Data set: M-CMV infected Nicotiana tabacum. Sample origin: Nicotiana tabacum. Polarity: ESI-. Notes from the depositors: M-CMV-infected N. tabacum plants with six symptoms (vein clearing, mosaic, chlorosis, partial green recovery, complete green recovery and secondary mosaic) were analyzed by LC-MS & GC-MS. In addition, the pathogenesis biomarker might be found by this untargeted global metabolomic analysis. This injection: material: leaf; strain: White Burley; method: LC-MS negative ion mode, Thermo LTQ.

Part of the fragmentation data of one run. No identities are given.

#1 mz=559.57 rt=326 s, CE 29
m/z	427.46	428.52
Intensity	10000	3372

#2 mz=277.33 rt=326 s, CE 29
m/z	233.14	259.15	275.10	234.22	260.10	179.14	261.22	231.27	257.17	205.33
Intensity	10000	6875	2834	1187	1174	618	381	324	277	264

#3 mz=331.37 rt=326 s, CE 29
m/z	313.30	331.29	314.31
Intensity	10000	2607	2302

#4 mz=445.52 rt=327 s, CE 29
m/z	313.33	415.39	314.35	331.30	427.51	416.36	190.97	295.38	428.51	332.44
Intensity	10000	3826	2167	1858	1427	1277	1189	567	524	494

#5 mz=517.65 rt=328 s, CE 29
m/z	427.54	385.31	428.54	386.44	517.42	341.35	487.48
Intensity	10000	6899	3257	1630	526	453	432

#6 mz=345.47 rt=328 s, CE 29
m/z	313.32	331.30	314.26	332.26
Intensity	10000	2886	2477	709

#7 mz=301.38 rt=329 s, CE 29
m/z	213.03	257.08	168.82	214.23	283.33	269.21	254.43	286.21	258.24	284.10	270.21	282.25	301.41	273.17	255.26	217.15	200.96	169.88	281.35
Intensity	10000	2539	1941	1492	974	821	769	589	488	468	390	385	341	297	274	264	243	227	226

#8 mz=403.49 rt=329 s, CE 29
m/z	387.33	313.39	388.35	331.33	314.44	149.02	332.37	385.44
Intensity	10000	7588	2949	1772	1619	1118	437	261

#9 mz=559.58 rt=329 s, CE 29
m/z	427.43	428.55
Intensity	10000	3157

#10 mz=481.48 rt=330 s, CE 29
m/z	409.36	410.37	425.33
Intensity	10000	1910	295

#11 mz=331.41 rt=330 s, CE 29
m/z	313.30	331.38	314.28
Intensity	10000	2524	2410

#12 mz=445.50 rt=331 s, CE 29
m/z	313.37	415.36	331.37	314.36	190.98	427.46	416.38	295.25	428.51	332.33	192.11
Intensity	10000	3879	2014	1965	1360	1296	1282	522	501	426	220

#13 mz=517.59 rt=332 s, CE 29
m/z	427.43	385.41	428.53	386.46	517.44	487.39	341.50	501.63	488.37
Intensity	10000	6328	3088	1599	733	495	264	204	204

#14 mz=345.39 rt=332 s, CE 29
m/z	313.26	331.37	314.25	332.39
Intensity	10000	2898	2255	663

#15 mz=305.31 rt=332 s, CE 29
m/z	287.27
Intensity	10000

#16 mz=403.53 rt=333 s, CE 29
m/z	387.37	313.37	388.42	314.33	331.40	148.93	332.34	385.46
Intensity	10000	7808	3066	1781	1669	1030	414	242

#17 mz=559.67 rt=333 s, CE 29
m/z	427.42	428.44
Intensity	10000	3398

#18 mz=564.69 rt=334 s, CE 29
m/z	308.29	534.67	283.24	263.17	282.35	532.67	535.75	533.83	309.33	324.34	516.56	265.24	237.19	284.28	264.20	546.59	517.61	325.38	266.29	268.41	281.21
Intensity	10000	9624	5381	4343	3933	3586	3340	2369	2174	1941	1711	1254	1122	884	770	721	521	439	372	297	232

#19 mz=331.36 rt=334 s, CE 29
m/z	313.26	331.26	314.25
Intensity	10000	2433	2290

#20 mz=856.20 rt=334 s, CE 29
m/z	780.55	721.47	695.40	779.90	792.65	765.26	722.47	794.60	793.58	778.47	707.63	733.62	734.75
Intensity	10000	2200	1938	1600	1086	523	451	439	429	390	368	359	322

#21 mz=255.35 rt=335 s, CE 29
m/z	255.12	237.26	238.25	101.04	211.11
Intensity	10000	1343	143	86	81

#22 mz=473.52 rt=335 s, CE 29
m/z	473.38	458.45	205.16	457.45	459.46	267.10	206.12	443.33	444.46	416.32	268.13
Intensity	10000	1844	1449	1295	432	400	347	216	130	78	75

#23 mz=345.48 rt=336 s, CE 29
m/z	313.35	331.29	314.36	332.26
Intensity	10000	2798	2188	706

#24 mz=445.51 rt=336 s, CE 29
m/z	313.36	415.34	331.32	314.33	427.47	416.39	191.03	428.50	332.35	295.30
Intensity	10000	3682	2031	1973	1425	1328	1158	522	508	492

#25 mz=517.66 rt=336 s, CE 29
m/z	427.36	385.45	428.41	386.42	487.47	517.66	341.48	501.46
Intensity	10000	6792	3374	1650	434	315	245	216

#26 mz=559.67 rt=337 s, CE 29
m/z	427.39	428.41
Intensity	10000	3230

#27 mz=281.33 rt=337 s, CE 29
m/z	263.26	281.23	264.23	261.94	266.11	279.43	240.01	237.13	148.83	191.01	209.07	234.25	96.82	245.32	238.00	208.18	211.14	183.16	113.97
Intensity	10000	9941	1791	1488	869	622	609	599	584	521	396	368	321	312	267	265	244	215	210

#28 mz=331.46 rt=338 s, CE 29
m/z	313.25	331.29	314.26
Intensity	10000	2549	2445

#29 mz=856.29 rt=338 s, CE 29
m/z	780.54	721.48	695.55	722.54	792.47
Intensity	10000	1619	1129	361	339

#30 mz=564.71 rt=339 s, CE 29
m/z	308.27	534.77	283.35	282.33	263.20	532.66	535.78	324.40	309.35	533.85	516.62	265.26	237.29	284.37	546.59	264.24	517.61	325.37	298.27	268.12	281.28	266.26	547.69
Intensity	10000	9556	5366	3950	3940	3760	3545	2474	2190	2096	1553	1547	1189	838	830	617	585	488	407	306	285	253	236

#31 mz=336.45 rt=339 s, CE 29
m/z	319.14	317.25	315.24	293.38	172.63	320.06	304.36	307.40	236.42	233.03	289.09	263.21	291.13	241.46	262.14	264.98	220.94	243.34	321.44	164.95	333.57	197.32	305.40	224.97	119.01	303.36	320.70	334.56
Intensity	10000	6772	4836	2917	2252	1854	1831	1426	1322	984	880	876	876	875	767	739	710	705	603	602	459	424	424	410	389	353	290	280

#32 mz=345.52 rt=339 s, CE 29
m/z	313.39	331.39	314.35	332.41
Intensity	10000	2773	1987	676

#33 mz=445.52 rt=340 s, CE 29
m/z	313.29	415.43	314.27	331.32	427.35	416.49	191.01	428.38	295.30	332.27
Intensity	10000	3799	2085	1960	1492	1310	1195	561	515	462

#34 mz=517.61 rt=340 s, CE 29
m/z	427.46	385.37	428.51	386.50	517.61	341.50	487.36	488.38
Intensity	10000	6445	3291	1899	662	359	358	231

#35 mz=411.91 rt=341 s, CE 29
m/z	365.32	393.41	367.45	349.26	368.43	392.30	366.43	385.46	383.20	395.43	394.52	327.31	381.51	279.22	267.24	291.32	382.31	411.68	336.18	345.49	391.20	350.84	353.66	126.76	355.08	340.35	231.27	187.14
Intensity	10000	6157	5034	2849	2788	2568	2490	2488	1696	1608	1250	1242	1107	988	983	863	831	812	737	725	696	683	679	672	593	581	569	564

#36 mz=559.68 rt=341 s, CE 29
m/z	427.37	428.41
Intensity	10000	3232

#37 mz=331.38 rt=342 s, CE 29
m/z	313.39	331.36	314.36
Intensity	10000	2705	2258

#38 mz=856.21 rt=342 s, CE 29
m/z	780.63	779.90	792.59	721.61	695.49	778.52	793.62	733.60	722.46	707.55	285.27	734.49	794.53	708.21	480.36	837.74	791.98
Intensity	10000	3176	2197	2195	1890	768	712	677	611	537	317	293	287	279	268	245	222

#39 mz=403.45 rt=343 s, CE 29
m/z	387.35	313.24	388.30	314.34	331.27	148.82	332.33
Intensity	10000	8076	3220	1810	1726	1163	345

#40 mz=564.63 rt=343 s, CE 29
m/z	308.23	534.65	283.25	535.69	263.24	282.32	532.57	324.34	533.87	309.31	516.62	265.19	237.16	546.64	284.31	264.27	517.64	298.34	325.31	281.50	266.29	268.20	547.73
Intensity	10000	9814	5073	3567	3538	3523	3259	2086	1874	1853	1671	1564	1177	760	687	636	596	452	388	321	310	309	231

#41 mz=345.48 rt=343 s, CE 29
m/z	313.32	331.33	314.28	332.40
Intensity	10000	2947	2432	775

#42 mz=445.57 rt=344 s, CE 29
m/z	313.21	415.43	314.21	331.37	427.32	416.49	190.96	295.28	428.43	332.33
Intensity	10000	3928	2053	1838	1461	1163	1118	575	518	432

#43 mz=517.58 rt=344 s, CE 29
m/z	427.50	385.43	428.46	386.42	487.36	517.49	341.56	488.37
Intensity	10000	7051	3250	1447	464	424	352	308

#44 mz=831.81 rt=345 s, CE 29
m/z	699.69	741.81	700.70	742.80
Intensity	10000	9272	4917	4258

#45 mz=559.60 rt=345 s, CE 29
m/z	427.42	428.40
Intensity	10000	3152

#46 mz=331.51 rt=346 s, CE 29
m/z	313.37	331.32	314.32
Intensity	10000	2520	2198

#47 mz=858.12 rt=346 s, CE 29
m/z	780.60	779.93	781.58	721.67	695.56	722.62	696.60	765.47	794.87
Intensity	10000	2515	2512	2119	1641	861	378	283	218

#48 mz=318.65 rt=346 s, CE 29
m/z	298.49	318.59	299.58	297.71	285.20	286.25	291.26	177.07	272.98	235.16	303.34	249.15	276.79	257.15	187.21
Intensity	10000	7159	2282	2155	1224	983	643	389	359	330	252	249	236	213	210

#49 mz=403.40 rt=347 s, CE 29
m/z	387.39	313.34	388.38	314.33	331.36	148.99	386.77	332.32	358.46	385.46
Intensity	10000	8760	3252	1869	1775	1276	853	463	423	319

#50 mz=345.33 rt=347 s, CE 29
m/z	313.35	331.30	314.35	332.25
Intensity	10000	2690	2067	758

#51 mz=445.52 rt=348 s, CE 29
m/z	313.22	415.46	314.27	331.34	427.41	190.99	416.52	295.23	428.39	332.37	192.01
Intensity	10000	4131	2202	1980	1433	1166	1118	542	531	503	206
